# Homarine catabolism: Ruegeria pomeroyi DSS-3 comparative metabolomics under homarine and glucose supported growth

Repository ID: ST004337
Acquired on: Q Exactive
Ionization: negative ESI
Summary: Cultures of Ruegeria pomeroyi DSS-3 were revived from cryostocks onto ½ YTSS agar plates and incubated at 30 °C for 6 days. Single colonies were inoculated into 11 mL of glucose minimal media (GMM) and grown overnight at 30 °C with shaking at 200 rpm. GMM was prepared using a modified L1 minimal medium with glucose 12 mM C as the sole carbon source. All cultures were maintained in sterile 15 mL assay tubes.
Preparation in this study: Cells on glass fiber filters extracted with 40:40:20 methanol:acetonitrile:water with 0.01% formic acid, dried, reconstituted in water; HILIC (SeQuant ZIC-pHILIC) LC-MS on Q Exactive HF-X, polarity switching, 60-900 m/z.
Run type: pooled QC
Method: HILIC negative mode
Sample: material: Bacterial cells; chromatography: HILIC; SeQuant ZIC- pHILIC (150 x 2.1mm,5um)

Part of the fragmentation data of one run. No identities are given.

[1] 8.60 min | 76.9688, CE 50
76.9688:999,
59.9661:42

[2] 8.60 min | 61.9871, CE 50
61.9872:999

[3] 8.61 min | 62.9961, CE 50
62.9962:999,
59.0770:6

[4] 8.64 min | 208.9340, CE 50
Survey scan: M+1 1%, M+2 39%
194.0692:89,
189.0649:90,
188.1179:89,
172.9572:127,
154.9465:999,
123.9770:137,
69.0926:99,
69.0057:93,
66.9124:107

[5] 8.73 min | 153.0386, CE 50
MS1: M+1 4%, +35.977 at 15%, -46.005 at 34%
153.0387:115,
136.0120:999,
129.0273:116,
111.0166:191,
110.0325:82,
92.0089:30,
85.0373:12,
79.0055:27,
67.0056:123

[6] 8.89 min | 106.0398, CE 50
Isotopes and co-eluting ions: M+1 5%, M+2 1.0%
106.0399:999,
102.0584:18,
69.0396:19,
68.9815:18,
66.0523:21,
65.0133:215,
64.0181:177,
59.9954:25

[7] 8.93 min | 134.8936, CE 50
134.8936:999,
99.9246:96

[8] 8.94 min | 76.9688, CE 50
76.9688:999,
59.9661:39

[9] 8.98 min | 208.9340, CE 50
167.9973:138,
154.9462:999,
149.1850:116,
120.1243:150,
88.8721:136,
69.0474:150,
68.9813:125

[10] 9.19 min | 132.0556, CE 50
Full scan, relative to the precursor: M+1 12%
132.0556:435,
123.9755:360,
105.9548:338,
91.0431:254,
91.0289:758,
81.0446:294,
67.0289:999,
60.0623:259,
56.0244:262

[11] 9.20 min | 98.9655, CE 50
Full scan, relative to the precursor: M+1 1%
78.9826:922,
60.9581:999,
54.0062:970

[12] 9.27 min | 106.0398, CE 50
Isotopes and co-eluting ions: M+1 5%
106.0399:999,
89.9378:34,
82.0476:30,
79.0295:32,
65.0133:270,
64.0181:126,
59.9953:62,
52.9084:30

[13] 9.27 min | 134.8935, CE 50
134.8937:999,
99.9247:96

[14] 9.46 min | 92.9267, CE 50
92.9268:999,
69.9432:31,
69.0395:33,
65.0133:41

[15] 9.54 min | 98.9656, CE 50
80.0042:978,
69.0652:999

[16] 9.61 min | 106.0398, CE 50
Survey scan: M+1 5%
106.0398:999,
99.0550:38,
84.1117:40,
79.9900:33,
74.9576:33,
74.9060:41,
74.9008:32,
65.0133:231,
64.0180:165,
62.9287:34,
59.9953:115

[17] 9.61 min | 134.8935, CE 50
134.8936:999,
99.9246:105

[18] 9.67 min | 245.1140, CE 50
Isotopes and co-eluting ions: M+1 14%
183.1131:30,
171.0061:27,
165.1024:27,
152.9948:87,
139.0865:16,
131.1040:15,
128.0343:458,
127.0868:34,
123.9800:21,
123.9340:17,
116.0705:999,
96.9683:15,
84.0444:60,
82.0287:54,
78.9578:169,
74.0236:38

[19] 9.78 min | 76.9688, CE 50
76.9688:999,
59.9661:39

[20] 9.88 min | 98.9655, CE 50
82.9529:999,
69.0699:481,
60.9852:521

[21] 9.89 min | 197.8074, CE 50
179.8917:44,
162.8383:999,
160.8412:449,
151.5646:39,
139.2998:39,
86.3085:40,
76.7832:36,
71.6533:32,
71.5545:35

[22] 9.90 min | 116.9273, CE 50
116.9274:999,
99.9246:422,
90.0084:7,
73.0283:30

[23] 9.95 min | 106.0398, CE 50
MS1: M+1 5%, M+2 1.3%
106.0399:999,
74.9628:20,
65.0133:200,
64.9888:22,
64.0181:185,
59.9953:99,
57.9912:24,
53.0472:26

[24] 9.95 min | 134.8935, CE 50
134.8936:999,
123.9805:12,
99.9245:106,
58.0057:8

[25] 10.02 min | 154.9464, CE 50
154.9465:999,
136.9359:7,
76.9688:9

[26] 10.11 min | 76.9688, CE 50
76.9688:999,
59.9661:39

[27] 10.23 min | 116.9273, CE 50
116.9274:999,
99.9246:440,
73.0283:9

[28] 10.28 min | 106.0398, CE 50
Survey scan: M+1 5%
106.0399:999,
89.1023:18,
79.0290:19,
76.9138:20,
65.0133:211,
64.0181:173,
59.9953:64,
52.9543:16

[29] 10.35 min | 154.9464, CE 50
154.9465:999,
136.9358:7,
76.9688:8

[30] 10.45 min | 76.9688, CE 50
76.9688:999,
59.9661:40

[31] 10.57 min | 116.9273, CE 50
116.9274:999,
99.9246:422,
73.0283:11

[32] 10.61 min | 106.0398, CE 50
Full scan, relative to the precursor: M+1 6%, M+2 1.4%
106.0399:999,
77.0663:17,
65.0133:217,
64.0181:160,
59.9953:56,
54.9984:17,
53.9547:16

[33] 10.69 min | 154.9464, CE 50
154.9465:999,
136.9359:11,
76.9690:9

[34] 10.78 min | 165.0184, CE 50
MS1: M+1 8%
165.0194:77,
149.0085:55,
123.9341:23,
121.0284:999,
102.1388:24,
96.0339:29,
84.9017:29,
82.0398:61,
66.0824:23

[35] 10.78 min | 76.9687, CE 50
76.9688:999,
59.9661:35

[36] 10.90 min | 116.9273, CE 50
116.9274:999,
99.9246:455,
73.0282:9

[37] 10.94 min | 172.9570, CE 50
172.9572:45,
154.9464:999,
94.9794:11,
76.9688:79

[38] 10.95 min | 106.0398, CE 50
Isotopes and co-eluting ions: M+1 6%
106.0399:999,
101.0331:19,
91.1223:21,
65.0133:209,
64.0181:172,
59.9952:49

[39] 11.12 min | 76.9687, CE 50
76.9688:999,
59.9661:42

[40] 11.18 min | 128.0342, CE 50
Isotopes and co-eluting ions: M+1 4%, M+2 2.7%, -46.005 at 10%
128.0342:999,
123.9394:74,
111.1489:51,
88.1000:53,
85.9568:53,
64.0570:50,
63.0772:57

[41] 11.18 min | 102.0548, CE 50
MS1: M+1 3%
102.0548:999,
96.8826:45,
93.8257:48,
68.7315:52,
65.0657:51,
64.7570:47,
63.1084:57,
60.6531:50,
52.3019:47,
50.3390:58

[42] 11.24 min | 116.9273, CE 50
116.9274:999,
99.9246:425,
73.0283:12

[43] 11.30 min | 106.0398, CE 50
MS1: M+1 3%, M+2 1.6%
106.0399:999,
75.9228:26,
65.0133:219,
64.0181:123,
60.9693:27,
59.9953:96,
55.9046:25,
55.0156:25

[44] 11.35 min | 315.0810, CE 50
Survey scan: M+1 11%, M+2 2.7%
231.2327:13,
187.1065:13,
168.0271:317,
146.0449:671,
140.0320:36,
128.0342:730,
123.9854:16,
102.0548:999,
100.0392:132,
79.0191:14,
61.0330:12,
59.0321:11

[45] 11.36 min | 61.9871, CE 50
61.9871:999

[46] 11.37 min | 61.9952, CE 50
61.9871:999

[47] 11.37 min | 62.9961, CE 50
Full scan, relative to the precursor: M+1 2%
62.9961:999

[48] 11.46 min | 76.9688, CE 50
76.9688:999,
59.9661:38

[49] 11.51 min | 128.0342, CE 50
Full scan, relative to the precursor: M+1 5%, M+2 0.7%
128.0342:999,
118.0573:13,
84.0443:13,
82.0285:54

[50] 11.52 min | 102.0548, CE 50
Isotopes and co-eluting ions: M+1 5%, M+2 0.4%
102.0548:999,
96.9498:13,
87.0352:9,
84.0443:12,
73.0282:13,
65.9614:13,
65.9404:13

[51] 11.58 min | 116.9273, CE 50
116.9274:999,
99.9246:437,
90.0086:5,
73.0283:12

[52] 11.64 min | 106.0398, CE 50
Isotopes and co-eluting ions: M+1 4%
106.0399:999,
65.0133:210,
64.0181:182,
59.9953:62,
50.9697:20

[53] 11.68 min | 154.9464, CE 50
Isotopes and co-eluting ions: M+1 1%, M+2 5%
154.9464:999,
136.9356:9,
76.9689:8

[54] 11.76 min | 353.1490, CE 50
123.0472:41,
118.0402:65,
105.0366:96,
100.0294:21,
92.0333:281,
89.0416:88,
87.0262:17,
76.0383:15,
74.9985:17,
74.0227:467,
61.0193:999,
60.0434:19,
60.0116:12,
58.0278:12

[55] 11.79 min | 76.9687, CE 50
76.9688:999,
59.9661:36

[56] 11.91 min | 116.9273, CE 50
116.9274:999,
99.9246:440,
73.0283:19

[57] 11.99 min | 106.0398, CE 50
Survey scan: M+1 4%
106.0399:999,
73.9471:20,
65.0133:200,
64.9398:17,
64.0180:139,
59.9953:82

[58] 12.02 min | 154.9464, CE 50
154.9465:999,
136.9358:6,
76.9688:9

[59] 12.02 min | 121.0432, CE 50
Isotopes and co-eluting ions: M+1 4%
121.0433:101,
102.0264:61,
97.9536:12,
81.9722:10,
77.0534:999

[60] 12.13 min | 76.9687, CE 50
76.9688:999,
59.9661:37

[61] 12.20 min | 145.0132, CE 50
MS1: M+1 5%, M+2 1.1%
123.9901:773,
118.0399:999,
101.0232:663,
88.9122:591,
75.8824:623

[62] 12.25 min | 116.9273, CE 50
116.9274:999,
99.9246:418,
73.0283:61

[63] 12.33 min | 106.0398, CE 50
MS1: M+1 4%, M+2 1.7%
106.0399:999,
79.0291:24,
65.0133:252,
64.0181:168,
59.9953:70

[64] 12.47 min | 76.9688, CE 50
76.9688:999,
59.9661:39

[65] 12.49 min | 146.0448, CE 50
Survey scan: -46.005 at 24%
123.9937:273,
102.0547:999,
87.8945:250,
74.8965:245

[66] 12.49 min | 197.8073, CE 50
139.0795:877,
96.1045:771,
95.0944:700,
95.0901:999,
55.9589:826

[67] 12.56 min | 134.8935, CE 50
134.8936:999,
99.9246:96

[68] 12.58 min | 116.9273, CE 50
116.9274:999,
99.9246:435,
73.0282:10

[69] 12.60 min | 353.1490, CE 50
139.0952:10,
123.9471:14,
123.0472:41,
118.0402:87,
113.1403:12,
105.0366:148,
100.0294:28,
92.0332:297,
89.0417:80,
87.0261:27,
76.0384:21,
74.0227:401,
61.0193:999,
60.0434:18,
58.0278:23

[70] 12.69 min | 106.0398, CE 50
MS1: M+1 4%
106.0399:999,
103.8589:16,
65.0133:201,
64.0181:180,
59.9953:75,
55.0295:18,
54.0061:17

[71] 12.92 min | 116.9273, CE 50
116.9274:999,
99.9246:414,
90.0085:5,
73.0283:11

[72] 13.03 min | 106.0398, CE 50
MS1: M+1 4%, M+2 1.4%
106.0399:999,
87.0069:27,
69.0444:25,
68.9370:28,
65.0133:269,
64.0181:164,
60.0575:27,
59.9953:109

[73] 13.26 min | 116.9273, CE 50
116.9274:999,
99.9246:427,
73.0283:9

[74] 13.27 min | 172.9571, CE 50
172.9572:39,
154.9465:999,
94.9794:14,
76.9688:71
